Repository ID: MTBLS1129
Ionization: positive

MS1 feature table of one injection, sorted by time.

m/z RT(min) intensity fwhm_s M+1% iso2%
367.964 0.33 1.2e4 1 - -
626.863 0.33 8.7e3 1 - -
326.888 0.33 8.3e3 1 - -
383.939 0.33 7.6e3 1 - -
319.020 0.33 6.4e3 1 - -
378.907 0.33 5.5e3 2 - -
530.855 0.33 5.4e3 1 - -
371.036 0.33 5.4e3 1 - -
106.950 0.33 5.2e3 1 - -
151.950 0.34 3.8e4 1 - -
213.076 0.34 2.5e4 2 - -
197.101 0.34 6.8e3 2 - -
323.886 0.34 5.9e3 1 - -
201.934 0.34 6.2e4 2 - -
212.853 0.34 4.4e4 1 - -
196.878 0.34 2.9e4 1 - -
192.998 0.34 2.0e4 1 - -
291.976 0.34 1.9e4 1 - -
203.933 0.34 1.1e4 1 - -
180.904 0.34 8.0e3 1 - -
214.850 0.34 8.0e3 1 - -
156.885 0.34 6.1e3 2 - -
158.092 0.35 3.8e4 2 - -
280.095 0.35 3.2e4 1 - -
162.955 0.35 2.4e4 2 - -
217.940 0.35 1.3e4 1 - -
380.913 0.35 7.6e3 1 - -
157.108 0.35 6.2e3 2 - -
203.054 0.35 7.1e4 1 - -
156.076 0.35 6.0e4 1 - -
358.189 0.35 4.6e4 1 - -
110.071 0.35 4.5e4 1 - -
369.030 0.35 2.6e4 2 - -
348.936 0.35 2.5e4 1 - -
189.135 0.35 2.0e4 1 - -
185.959 0.35 1.9e4 2 - -
254.021 0.35 1.7e4 2 - -
137.071 0.35 1.3e4 2 - -
399.146 0.35 1.3e4 1 31 -
353.054 0.35 1.2e4 1 - -
